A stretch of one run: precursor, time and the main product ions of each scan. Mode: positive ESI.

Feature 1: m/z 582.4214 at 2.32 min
large (>33%) at m/z 524.3711.
medium (8-33%) at m/z 184.0731; 582.4171.
small (<8%) at m/z 104.1068; 506.3626.

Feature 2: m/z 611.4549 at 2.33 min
large (>33%) at m/z 295.1947; 313.2059; 551.4299.
medium (8-33%) at m/z 569.4501; 611.4547.
small (<8%) at m/z 331.2184; 355.2132; 489.2218; 491.2271; 549.2888; 551.4587; 553.3681.

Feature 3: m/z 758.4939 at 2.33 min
large (>33%) at m/z 441.2041; 502.2618; 758.5005.
medium (8-33%) at m/z 357.8992; 441.9814; 459.2063; 637.2736.
small (<8%) at m/z 341.0141; 355.0707; 429.0911; 441.1774; 637.2291; 655.5028; 696.2471.

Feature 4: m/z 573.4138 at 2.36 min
large (>33%) at m/z 453.1827; 471.1947; 573.4097.
medium (8-33%) at m/z 195.0350; 513.2068.
small (<8%) at m/z 185.0002; 217.0188; 256.9672; 317.1933; 379.2855; 411.0461; 488.2866; 513.1553; 513.2299; 513.2465; 531.2214.

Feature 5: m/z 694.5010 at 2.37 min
large (>33%) at m/z 307.2607; 616.1752; 694.5106.
medium (8-33%) at m/z 546.3468; 574.4183; 579.5296; 634.1520; 677.4763.
small (<8%) at m/z 395.2156; 441.9830; 513.3848; 562.2841; 574.1732; 574.2628; 574.3879; 579.5034; 632.2666; 634.4218; 650.4569; 652.4308; 677.4956.

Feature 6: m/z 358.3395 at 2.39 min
large (>33%) at m/z 59.0638; 341.0944.
medium (8-33%) at m/z 215.0198; 256.9684.
small (<8%) at m/z 81.0705; 120.0668; 152.0591; 165.0676; 167.0884; 196.9214; 228.1024; 229.0445; 247.0503; 302.1839; 323.2520; 323.3040; 341.2595.

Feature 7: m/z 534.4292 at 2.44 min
large (>33%) at m/z 534.4236.
medium (8-33%) at m/z 59.0638; 195.0426; 439.1321.
small (<8%) at m/z 113.0670; 205.1424; 223.1329; 237.1463; 279.0968; 291.1521; 409.0813; 473.2380; 474.1658; 499.3759; 516.4619; 517.2881; 517.3475.

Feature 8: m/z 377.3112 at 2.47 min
large (>33%) at m/z 256.9641; 377.3098.
medium (8-33%) at m/z 274.9763; 336.1881.
small (<8%) at m/z 81.0724; 98.9765; 123.1179; 196.9143; 316.9855; 317.0280; 334.1718; 340.7657; 340.7743; 354.1833; 354.2014.

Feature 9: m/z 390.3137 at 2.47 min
large (>33%) at m/z 195.0353; 196.0396; 319.2995; 336.3266; 390.3140.
medium (8-33%) at m/z 116.9683; 117.9710; 301.2897; 354.3354; 372.0587; 372.3022.
small (<8%) at m/z 69.0707; 81.0707; 83.0874; 95.0884; 97.1023; 111.1161; 119.0881; 121.1017; 123.1181; 135.1180; 137.1325; 147.1147; 149.1317; 161.1305; 165.1631; 189.1613; 205.1945; 221.2241; 233.2300; 235.2394; 240.2281; 329.9801; 330.0057; 337.3098; 373.3074.

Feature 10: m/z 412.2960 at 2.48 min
large (>33%) at m/z 376.3201; 412.2964.
medium (8-33%) at m/z 59.0627; 217.0169; 218.0199.
small (<8%) at m/z 232.9827; 310.9702; 311.0089.

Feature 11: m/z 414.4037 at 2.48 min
large (>33%) at m/z 376.3192.
medium (8-33%) at m/z 59.0629; 378.3284; 414.4040.
small (<8%) at m/z 232.9772; 233.9865; 250.9969; 293.0059; 294.0089; 354.2338; 397.2765; 397.3593.

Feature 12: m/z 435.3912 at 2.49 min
large (>33%) at m/z 435.3927.
medium (8-33%) at m/z 218.1519; 314.9859; 362.3024; 420.2741.
small (<8%) at m/z 59.0626; 59.0732; 123.1167; 135.1168; 172.1364; 195.0348; 217.0160; 253.0861; 256.9660; 332.9941; 334.2986; 336.1875; 344.2913; 362.3207; 375.0083; 377.3055; 377.3329; 390.3098; 392.9855; 400.2835; 418.3003.

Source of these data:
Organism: Mus musculus
Health: diabetic
Material: Sciatic Nerve
Method: positive ion mode
Genotype: db/db diabetic
Study: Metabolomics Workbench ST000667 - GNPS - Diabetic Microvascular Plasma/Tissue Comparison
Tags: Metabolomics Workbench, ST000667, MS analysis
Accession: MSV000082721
